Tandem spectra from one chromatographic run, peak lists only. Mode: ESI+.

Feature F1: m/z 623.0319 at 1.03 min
strong (>30%): 477.9867 540.0054 558.0159 623.0296
medium (5-30%): 289.9424 331.9531 333.9482 351.9590 353.9574 393.9695 413.9762 415.9705 455.9870 457.9808 475.9940 478.9861 541.0051
weak (<5%): 125.9967 290.9282 291.9392 329.9590 395.9632

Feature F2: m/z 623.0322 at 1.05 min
strong (>30%): 477.9896 540.0056 558.0178 623.0323
medium (5-30%): 289.9434 331.9532 351.9598 393.9699 413.9763 415.9722 455.9863 457.9835 475.9947 541.0070 559.0179
weak (<5%): 290.9278 291.9398 329.9564 353.9532 373.9630 391.9730 395.9663

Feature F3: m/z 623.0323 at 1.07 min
strong (>30%): 477.9891 540.0061 558.0172 623.0326
medium (5-30%): 289.9427 331.9554 351.9595 393.9702 413.9760 415.9734 455.9865 457.9815 475.9930 541.0090
weak (<5%): 125.9962 269.9377 287.9490 309.9512 311.9496 353.9560 373.9643 478.9864

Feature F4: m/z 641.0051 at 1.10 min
strong (>30%): 602.0217
medium (5-30%): 169.0480 223.0955 240.0933 268.9232 326.0125 332.9376 339.1044 358.1212 358.9027 381.1510 395.4286 408.0898 517.9998 537.9994 539.9967 543.0499 582.0287 583.0170 603.0135 631.0020

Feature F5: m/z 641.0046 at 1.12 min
strong (>30%): 602.0249
medium (5-30%): 141.1112 304.1469 310.9839 327.0328 356.9886 369.1323 396.9673 431.1828 506.9975 520.0083 541.0144 562.0411 563.0040 583.0173 603.0279 604.0605 622.0252

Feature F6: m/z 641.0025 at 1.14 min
strong (>30%): 602.0212
medium (5-30%): 214.9271 244.1279 518.0038 539.9960 602.9935 603.0344 604.0142 621.5610 622.0388
weak (<5%): 175.0533 176.9373 213.1202 305.0792 331.9375 343.8638 370.8756 421.0896 462.8785 536.5881 582.0043 599.9570

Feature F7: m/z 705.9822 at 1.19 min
strong (>30%): 602.0204 644.0070 705.9806
medium (5-30%): 144.0597 176.1164 230.1109 255.1172 267.0439 329.9767 335.1227 413.0727 471.7726 534.7673 582.0177 622.0295 645.0171 645.0510

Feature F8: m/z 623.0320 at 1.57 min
strong (>30%): 477.9891 540.0056 558.0175 623.0318
medium (5-30%): 289.9423 331.9531 351.9591 393.9691 413.9772 415.9703 455.9861 457.9835 475.9916 541.0084
weak (<5%): 329.9590 353.9550 395.9674 478.9881 559.0196

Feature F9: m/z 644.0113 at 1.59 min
strong (>30%): 602.0260 644.0155
medium (5-30%): 196.1063 227.9837 270.0942 282.1521 301.9790 308.0497 309.9588 337.2121 349.9507 455.9920 537.9948 540.0125 542.0010 562.0043 582.0289 597.9495 603.0143 638.9806 639.9605 640.9688

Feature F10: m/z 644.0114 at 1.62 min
strong (>30%): 602.0221 644.0132
medium (5-30%): 209.9487 229.9244 314.8245 351.9652 353.9556 363.0251 369.0527 397.0385 455.9765 540.0273 562.0145 582.0032 603.0193 635.2053 637.9962
weak (<5%): 136.9978 311.9476 454.0085 517.9972 595.9709

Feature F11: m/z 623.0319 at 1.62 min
strong (>30%): 477.9878 540.0059 623.0323
medium (5-30%): 289.9411 331.9534 351.9606 393.9694 413.9767 415.9709 455.9874 457.9820 475.9930 541.0061 558.0155
weak (<5%): 287.9489 333.9485 353.9532 373.9636 478.9884

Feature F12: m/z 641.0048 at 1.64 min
strong (>30%): 602.0243 603.0233
medium (5-30%): 162.9999 232.1166 320.9893 340.9911 456.0068 518.0441 523.1920 537.9899 540.0099 542.0132 561.9945 582.0124 634.0060
weak (<5%): 338.8930 637.9299

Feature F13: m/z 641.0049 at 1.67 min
strong (>30%): 602.0197
medium (5-30%): 236.0618 320.9878 369.1008 508.1771 582.0137 601.9154 603.0243 604.5356 622.0630 637.9789
weak (<5%): 203.0199 384.9050 392.0316 395.9610 406.2012 455.9824 509.0965 541.9654

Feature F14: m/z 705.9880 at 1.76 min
strong (>30%): 602.0254 644.0088 705.9845
medium (5-30%): 287.1594 413.2600 476.0924 516.0209 556.1630 582.0275 602.0810 622.0248 645.0182 685.9896
weak (<5%): 280.9187 340.9734 455.9168

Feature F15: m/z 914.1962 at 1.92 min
strong (>30%): 293.1702
medium (5-30%): 166.0895 175.0330 273.0655 291.1595 293.0944 294.1749 295.1347 295.1835 296.1485 344.9078 387.0876 470.0612 496.0328 556.2028 615.9556 622.0192 644.0156 876.2068
weak (<5%): 587.0690

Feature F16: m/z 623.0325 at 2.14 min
strong (>30%): 477.9883 540.0056 558.0156 623.0318
medium (5-30%): 289.9428 331.9524 351.9594 393.9696 413.9754 415.9714 455.9862 457.9814 475.9938 541.0066
weak (<5%): 287.9480 291.9386 309.9491 329.9570 353.9542 373.9601 395.9649 478.9839

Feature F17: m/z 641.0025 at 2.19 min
strong (>30%): 602.0247
medium (5-30%): 539.9930 582.0103 603.0248 640.9996
weak (<5%): 116.0791 186.0840 194.9639 219.0576 244.1252 325.1294 425.1330 471.1085 477.9825 539.0377 541.0183 619.9622 622.0403

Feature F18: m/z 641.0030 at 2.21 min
strong (>30%): 602.0237
medium (5-30%): 455.9958 603.0278 641.0052
weak (<5%): 209.9634 271.1882 288.1935 317.0612 369.1615 397.1573 435.9583 457.9749 473.8112 501.9944 518.0062 539.0151 569.1972 582.0161 594.0926 622.0332 637.9734

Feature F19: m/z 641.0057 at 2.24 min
strong (>30%): 602.0215
medium (5-30%): 582.0146 603.0290 640.9966
weak (<5%): 212.1019 301.0861 331.0164 373.9664 409.2459 518.0006 521.9479 538.0034 540.0109 622.0236 632.5004

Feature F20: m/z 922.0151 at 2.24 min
strong (>30%): 922.0153
medium (5-30%): 301.0805 575.0081 644.0123
weak (<5%): 229.9218 263.0363 266.8777 303.0698 305.1341 323.0161 340.0171 347.1750 360.1667 431.0751 431.9388 468.2334 560.3696 641.5378 643.8802 704.2179 789.9858

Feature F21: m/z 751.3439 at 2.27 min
strong (>30%): 751.3499
medium (5-30%): 212.1306 348.0674 353.9696 380.1449 475.1895 492.2076 509.2177 511.2200 550.6495 576.2524 593.2827 604.2473 605.2506 606.2660 621.2870 622.0593 639.2828 676.1915 705.9803 721.3560 735.3256

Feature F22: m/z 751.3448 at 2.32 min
strong (>30%): 751.3487
medium (5-30%): 209.1421 297.0753 372.4491 379.1532 397.1683 491.2084 509.2279 576.2529 577.2535 590.6768 602.0112 604.2653 606.2498 621.2906 622.0439 622.2929 693.3163 705.9977 734.3005
weak (<5%): 663.0871 685.9568

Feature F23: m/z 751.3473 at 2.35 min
strong (>30%): 751.3444
medium (5-30%): 129.0507 189.0480 351.1493 380.1375 397.1580 491.2012 509.2223 510.2277 563.2286 576.2565 578.2416 604.2623 605.2424 607.2804 621.2880 622.0209 639.3095 671.9094 698.3022 709.9530 735.3122

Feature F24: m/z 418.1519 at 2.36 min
strong (>30%): 171.1208 189.1276 221.0825
medium (5-30%): 147.0833 157.1039 161.1023 175.0773 183.1172 187.0707 199.1114 203.0702 203.1075 216.1198 217.1249 218.1284 228.1317 235.0367 243.1024 245.1199 246.1252 263.1299 295.0975

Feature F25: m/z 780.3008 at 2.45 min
strong (>30%): 780.2984
medium (5-30%): 225.0506 282.0506 294.0536 297.0602 309.0764 351.0660 362.1053 380.1096 409.1169 411.1344 426.1116 538.1675 539.1845 622.0189 762.2974
weak (<5%): 241.0644 285.0666 306.0442 361.1012 399.0941 473.1547

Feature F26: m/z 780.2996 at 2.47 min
strong (>30%): 780.2963
medium (5-30%): 253.0367 296.0695 312.0553 336.1012 338.0439 344.0885 351.1030 359.1159 362.0922 364.0905 365.1148 376.1050 380.1150 381.1102 391.1099 394.1026 411.1189 504.1688 538.1689 540.1685 763.2645

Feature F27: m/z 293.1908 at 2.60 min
strong (>30%): 102.0972 202.1090
medium (5-30%): 123.1223 128.1117 145.0512 193.1391 203.1098
weak (<5%): 99.0510 114.0633 124.1242 142.0411 145.1059 146.0551 162.0745 163.0744 179.0892 184.0985 184.1700 187.1147 204.1098 228.1235 284.1830

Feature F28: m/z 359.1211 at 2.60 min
strong (>30%): 271.1053 272.0922 359.1203
medium (5-30%): 166.0496 184.0641 221.0830 243.1302 317.1209
weak (<5%): 120.0843 158.1170 159.0886 171.1046 179.0598 182.0441 189.1350 206.0207 222.9896 227.0561 240.2108 245.0803 273.0965 357.1823

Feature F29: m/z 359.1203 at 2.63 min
strong (>30%): 271.1054 272.0968 359.1175
medium (5-30%): 99.0548 113.0649 121.1047 143.0783 143.1207 159.0858 167.0861 171.1476 184.0600 184.0977 186.0875 209.1020 217.1030 224.1127 230.0471 243.1349 260.0404 328.1904 357.1898

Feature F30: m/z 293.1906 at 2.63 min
strong (>30%): 202.1083
medium (5-30%): 102.0977 103.0981 123.1202 124.1247 145.0511 203.1122
weak (<5%): 95.1048 99.0484 101.0306 104.0996 105.0740 129.1109 136.0776 162.0804 184.1748 193.1402 221.0868 228.1185 284.1803 285.1877 291.1488

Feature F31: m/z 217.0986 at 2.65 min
strong (>30%): 154.0681 172.0776 182.0642 199.0879 200.0708 217.0978
medium (5-30%): 108.0519 109.0604 117.0753 120.0482 121.0486 144.0850 145.0518 145.1065 146.0652 157.0542 160.0780 170.0607 171.0979 183.0661 189.1025 200.0972

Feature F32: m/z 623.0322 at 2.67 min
strong (>30%): 477.9877 540.0054 558.0159 623.0318
medium (5-30%): 289.9420 331.9525 351.9592 353.9561 373.9620 393.9697 413.9764 415.9710 455.9863 457.9839 475.9938 541.0060
weak (<5%): 287.9478 290.9280 329.9561 333.9488 395.9659 478.9853

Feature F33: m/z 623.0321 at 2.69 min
strong (>30%): 477.9884 540.0050 558.0161 623.0315
medium (5-30%): 287.9471 289.9430 331.9520 351.9587 393.9707 413.9759 415.9722 455.9872 457.9836 475.9930 478.9840 541.0091
weak (<5%): 269.9362 291.9376 329.9583 353.9539 395.9655 559.0204

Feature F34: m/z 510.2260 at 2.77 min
strong (>30%): 466.2387
medium (5-30%): 108.0532 140.0712 147.0843 163.0738 175.1198 177.0895 189.0624 201.1271 203.0759 204.0734 217.1040 217.1317 221.0858 227.1034 240.1412 245.1150 281.1415 389.1416 389.1671 409.1746 467.2487

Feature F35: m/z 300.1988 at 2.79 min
strong (>30%): 123.1210 144.1056 159.0675 202.1081 216.1229 245.1530
medium (5-30%): 102.0979 116.1104 140.1472 143.0962 143.1207 145.0528 162.0810 169.0970 176.0953 177.0966 184.1699 203.1102 217.1286 227.1373 228.1361 284.1809

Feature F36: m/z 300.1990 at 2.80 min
strong (>30%): 202.1088 216.1241 245.1510
medium (5-30%): 99.0488 102.0954 115.0460 123.1209 143.0965 143.1183 144.1053 145.0522 159.0693 162.0791 176.0890 184.1729 203.1116 217.1279 227.1434 228.1330 242.1452
weak (<5%): 229.1315 298.3134

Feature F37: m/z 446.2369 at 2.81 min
strong (>30%): 102.0974 123.1189 446.2353
medium (5-30%): 99.0487 113.0803 144.0737 145.0525 157.0996 159.0964 162.0774 170.0706 173.1387 177.0086 184.1684 187.1082 199.1796 215.1431 224.0430 227.1754 229.1533 372.2246 428.1342

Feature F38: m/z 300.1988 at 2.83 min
strong (>30%): 143.1214 202.1097 216.1233 245.1487
medium (5-30%): 99.0499 102.0964 115.0456 116.1115 123.1189 132.1067 143.0988 145.0514 145.1046 157.1045 159.0681 162.0749 176.0919 203.1123 217.1268 227.1342 245.1143 246.1520

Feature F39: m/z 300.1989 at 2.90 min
strong (>30%): 102.0971 123.1201 202.1096 216.1237
medium (5-30%): 99.0502 103.0978 115.0429 128.1092 132.1052 143.1224 145.0501 159.0678 162.0785 189.1273 203.1112 217.1275 227.1407 228.1253 239.0913 245.1497
weak (<5%): 193.1435 242.1403

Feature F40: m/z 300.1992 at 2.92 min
strong (>30%): 102.0971 123.1203 202.1096 216.1243
medium (5-30%): 115.0423 143.1205 145.0529 159.0668 189.1270 193.1414 203.1114 217.1263 227.1400 228.1225 239.0917 245.1498
weak (<5%): 124.1251 128.1090 144.0671 171.1198 184.1774 284.1880

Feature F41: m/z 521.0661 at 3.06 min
strong (>30%): 429.1226 521.0649
medium (5-30%): 120.0862 149.0360 166.0732 178.0609 189.0535 205.0215 231.0189 232.0166 262.1183 265.1310 269.0809 273.0505 291.0616 313.0760 397.1016 427.1164 428.1116 430.1391 455.0928 456.1031

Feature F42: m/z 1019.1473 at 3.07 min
strong (>30%): 521.0637
medium (5-30%): 269.0805 291.0569 522.0729 523.0632
weak (<5%): 95.0908 213.1281 223.0757 231.0135 233.0479 244.0458 248.0567 292.0605 328.1567 335.1122 395.2423 407.1696 455.1092 505.5332 524.0625 622.0232 660.1304

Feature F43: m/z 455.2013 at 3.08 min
strong (>30%): 132.0844 178.0886 296.1131
medium (5-30%): 120.0857 133.0874 179.0934 200.1408 278.1031 297.1176
weak (<5%): 98.1022 101.0260 103.0612 105.0769 155.1159 217.1670 228.1360 229.1552 245.1644 250.1109 279.1072 291.1706 455.2023

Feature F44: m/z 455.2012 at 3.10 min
strong (>30%): 132.0841 178.0881 296.1130
medium (5-30%): 120.0848 133.0872 179.0893 278.1019 297.1151
weak (<5%): 105.0744 117.0607 119.0360 121.0853 130.0657 200.1397 201.1275 228.1329 229.1538 250.1093 279.1051 291.1751 298.1161 455.2021

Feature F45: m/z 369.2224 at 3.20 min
strong (>30%): 178.0515 234.1131
medium (5-30%): 100.1184 114.1328 179.0531 192.0677 206.0467 235.1141
weak (<5%): 120.0867 130.1035 158.1113 175.1196 211.1423 214.0889 216.1261 245.1558 271.1710 287.1965 289.1826 351.1716 358.2145 367.2069

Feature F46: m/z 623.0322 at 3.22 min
strong (>30%): 477.9891 540.0062 558.0162 623.0324
medium (5-30%): 269.9384 289.9425 331.9532 351.9606 353.9546 393.9695 395.9647 413.9769 415.9707 455.9864 457.9829 475.9940 541.0093
weak (<5%): 290.9259 329.9578 333.9482 478.9876 559.0189

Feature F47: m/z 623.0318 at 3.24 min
strong (>30%): 477.9891 540.0059 558.0167 623.0322
medium (5-30%): 289.9438 331.9525 351.9586 373.9650 393.9695 413.9749 415.9706 455.9870 457.9828 475.9936 478.9875 541.0084
weak (<5%): 287.9470 290.9269 291.9390 333.9501 353.9545 559.0184

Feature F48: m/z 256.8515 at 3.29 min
strong (>30%): 102.0988 123.1204 145.0534 202.1079
medium (5-30%): 107.0884 128.1089 131.1155 156.0875 165.0858 167.1108 173.0726 173.1316 177.1322 184.1760 185.0975 187.0701 203.1113 209.1364 237.1837 241.0442 245.1520 255.1193

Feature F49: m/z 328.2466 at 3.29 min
strong (>30%): 114.1328
medium (5-30%): 116.0755 133.1035 146.1195 175.1217 181.0446 184.0051 185.1065 187.0815 199.0774 199.1871 202.0867 216.1385 227.0715 227.1763 228.1774 230.0820 231.0864 248.0890 249.0864 266.0765 271.1777

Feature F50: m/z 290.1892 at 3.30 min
strong (>30%): 202.1085
medium (5-30%): 102.0961 123.1173 129.0785 141.0756 145.0522 173.0992 185.1388 199.1502 203.1117 204.1149 216.1196 228.1224 245.1533 270.1477 273.1880
weak (<5%): 130.0723 159.1203 173.1203 231.1425 243.1348 259.0875

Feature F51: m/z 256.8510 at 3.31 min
strong (>30%): 102.0982 123.1211 145.0511 167.1088 202.1079
medium (5-30%): 95.0671 100.0722 103.0999 107.0920 128.1117 129.1146 135.1205 143.0870 162.0895 177.1336 182.1194 190.0774 203.1089
weak (<5%): 95.0893 124.1294 146.0547 255.1110

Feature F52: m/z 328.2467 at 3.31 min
strong (>30%): 114.1307
medium (5-30%): 120.0833 138.9825 142.0902 158.0874 175.1208 184.0039 185.1060 185.1653 192.0682 199.1804 201.1209 202.1314 211.1487 213.1587 222.0830 223.0892 266.0862 273.1780 276.1175 293.1570 326.1709

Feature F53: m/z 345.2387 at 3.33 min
strong (>30%): 114.1324
medium (5-30%): 115.1363 120.0848 173.1293 175.1209 185.1059 233.1661 261.1596 271.1776 288.2016
weak (<5%): 100.1185 115.0942 121.0935 142.0934 143.0873 146.1225 158.0996 176.1288 227.1756 234.1687 239.1500 283.1326

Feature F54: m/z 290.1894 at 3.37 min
strong (>30%): 145.0524 202.1069
medium (5-30%): 102.0971 123.1196 124.1234 126.0604 138.0925 180.1079 203.1134 284.1959
weak (<5%): 99.0496 143.0970 150.1436 161.0976 176.1099 181.1020 191.1461 193.1422 213.1017 237.1828 245.1552 275.1670

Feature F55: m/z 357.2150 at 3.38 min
strong (>30%): 114.1318 202.1087 216.1256
medium (5-30%): 99.0524 115.0452 115.1379 123.1212 124.1270 140.1461 144.0705 145.0540 159.0671 176.0922 187.1421 195.1200 217.1274 227.1372 228.1271 242.1425 250.1496 289.1896 324.2145

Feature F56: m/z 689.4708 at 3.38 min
strong (>30%): 114.1324 402.2745 689.4716
medium (5-30%): 115.1346 175.1192 185.1053 210.1493 261.1939 288.2020 289.1870 403.2781 515.3539 516.3637
weak (<5%): 192.0752 209.1593 262.1972 290.1966 357.2187 401.2852 404.2824 415.1514 517.3592

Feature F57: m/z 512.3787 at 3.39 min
strong (>30%): 114.1341 201.1610
medium (5-30%): 114.0962 116.0753 123.0424 136.0421 136.0788 175.1169 183.1482 197.1284 199.1865 202.1677 213.1271 217.1268 227.1810 239.1474 245.1143 272.0532 312.2357 374.2350 403.1614 509.2756

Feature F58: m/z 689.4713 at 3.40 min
strong (>30%): 114.1317 402.2744 689.4734
medium (5-30%): 175.1199 185.1061 261.2002 288.2058 289.1931 403.2781 515.3572 516.3605
weak (<5%): 115.1369 186.1077 199.1843 290.1902 357.2090 358.2217 374.2459 391.2082 401.2891 420.2866 548.3587

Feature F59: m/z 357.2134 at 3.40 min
strong (>30%): 114.1325 202.1081 216.1234
medium (5-30%): 99.0507 123.1221 124.1224 145.0542 159.0669 187.1493 199.1830 200.1819 217.1279 226.1714 228.1233 242.1352 245.1484 263.1708 324.2170 341.2389
weak (<5%): 224.1595 250.1560 255.0960

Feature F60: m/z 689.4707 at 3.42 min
strong (>30%): 114.1323 402.2731 689.4713
medium (5-30%): 115.1342 175.1213 185.1030 261.1984 288.2006 289.1882 403.2781 515.3597
weak (<5%): 171.0665 219.1387 271.1296 271.1778 273.1098 290.1886 321.1674 338.1976 357.2147 401.2807 516.3497

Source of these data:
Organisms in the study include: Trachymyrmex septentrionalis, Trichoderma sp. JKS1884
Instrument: maXis
Study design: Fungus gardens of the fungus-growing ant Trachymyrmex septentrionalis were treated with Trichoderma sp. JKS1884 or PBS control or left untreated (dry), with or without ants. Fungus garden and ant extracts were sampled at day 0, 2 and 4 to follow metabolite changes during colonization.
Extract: dichloromethane:methanol 2:1
Treatment: Trichoderma sp. JKS1884
Time: day 4
Material: fungus garden
Project: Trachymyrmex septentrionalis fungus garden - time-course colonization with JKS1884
